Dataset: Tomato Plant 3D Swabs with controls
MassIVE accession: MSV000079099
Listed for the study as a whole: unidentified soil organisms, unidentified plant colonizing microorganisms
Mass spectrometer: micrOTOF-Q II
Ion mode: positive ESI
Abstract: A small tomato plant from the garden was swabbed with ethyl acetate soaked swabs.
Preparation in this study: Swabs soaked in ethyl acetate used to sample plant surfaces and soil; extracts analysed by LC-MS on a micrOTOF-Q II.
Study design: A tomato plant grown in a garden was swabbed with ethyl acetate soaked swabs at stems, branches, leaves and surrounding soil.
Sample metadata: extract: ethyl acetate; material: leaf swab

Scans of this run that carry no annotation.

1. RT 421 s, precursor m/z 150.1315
120.0812	24
134.0974	98
135.1067	611
136.1092	69
150.1302	999

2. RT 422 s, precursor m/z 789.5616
207.1051	34
233.0847	60
251.0943	46
261.0804	50
279.0909	335
280.0924	59
297.0992	116
505.2805	138
506.2841	43
562.3334	31
565.3074	29
617.4060	268
618.4100	70
674.4624	57
677.4271	130
678.4346	65
729.5339	358
730.5339	175
731.5394	51
786.5898	125
787.5930	100
789.5538	999

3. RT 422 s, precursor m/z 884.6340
256.1757	54
282.1544	145
284.1660	64
300.1603	72
302.1742	78
328.1598	61
346.1685	93
374.1631	248
470.2122	49
488.2278	140
501.3210	64
526.2886	50
600.3508	273
601.3560	81
712.4766	293
713.4849	136
772.5016	176
773.5107	84
824.6060	379
825.6185	189
826.6118	69
884.6270	999

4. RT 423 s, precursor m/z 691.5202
353.1164	37
354.1290	22
377.2323	24
409.1806	27
410.1916	21
447.2284	30
448.2339	27
449.2581	38
459.3060	25
465.2480	180
466.2465	52
467.2616	72
468.2712	28
521.3204	21
523.3259	23
577.3754	312
578.3758	122
579.3849	242
580.3871	83
635.4481	21
689.5010	757
691.5150	999

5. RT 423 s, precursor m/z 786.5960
187.0753	133
207.1056	101
233.0858	220
251.0974	123
261.0809	220
279.0902	999
280.0923	79
297.0999	423
353.1653	100
393.1548	98
505.2794	407
562.3367	191
617.4066	609
618.4047	151
672.4459	86
674.4591	193
675.4643	84
677.4283	450
729.5339	902
730.5304	283
784.5774	241
786.5906	631

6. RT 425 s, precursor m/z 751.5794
150.1331	47
331.1421	42
369.2357	42
411.2597	59
427.2763	30
467.2533	33
469.3096	217
470.3152	32
471.3018	47
638.3885	41
685.4935	33
693.3499	257
694.3542	90
695.3463	130
696.3396	36
709.3796	536
710.3943	305
711.3787	423
712.3834	134
713.3923	50
748.5396	31
751.5711	999

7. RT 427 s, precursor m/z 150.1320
120.0816	20
134.0974	84
135.1056	482
136.1075	62
150.1298	999

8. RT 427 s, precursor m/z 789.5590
187.0789	40
205.0868	69
233.0853	123
251.0935	103
261.0779	156
279.0890	706
280.0934	110
297.0999	389
298.1028	76
353.1588	40
361.2365	51
417.2977	47
505.2776	132
506.2838	46
617.4050	144
618.4023	72
677.4210	110
678.4390	43
729.5288	350
730.5344	131
786.5876	62
789.5487	999

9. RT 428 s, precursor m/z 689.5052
333.1623	28
353.1297	58
403.2409	53
421.2436	33
447.2385	57
465.2412	220
466.2424	71
467.2584	61
521.3075	31
536.3391	38
577.3730	293
578.3709	186
579.4040	47
580.3730	32
633.4462	26
667.4514	38
667.7994	53
685.6421	25
686.5564	40
686.9677	50
687.5216	35
689.5016	999

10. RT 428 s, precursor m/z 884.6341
256.1677	72
282.1484	89
300.1623	85
302.1744	158
328.1564	63
330.1696	78
346.1628	82
374.1619	156
488.2227	142
600.3536	287
601.3640	54
629.4075	72
643.4714	55
656.4078	58
712.4800	270
713.4836	194
772.4980	178
773.5199	99
824.6004	379
825.6045	230
826.5986	66
884.6251	999

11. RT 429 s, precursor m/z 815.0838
150.1273	43
151.1353	20
297.1441	11
298.1328	15
353.1599	18
463.2812	21
474.9195	16
681.5167	15
786.6272	15
790.0815	18
811.4432	9
811.7795	20
812.5913	12
815.0724	999

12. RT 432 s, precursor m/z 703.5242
226.9480	6
286.1505	8
322.1678	7
349.1351	13
350.1557	7
367.1383	21
461.2491	14
462.2575	8
479.2598	99
480.2656	30
481.2663	9
535.3182	8
591.3867	278
592.3874	128
593.3918	17
647.4601	10
703.5144	999
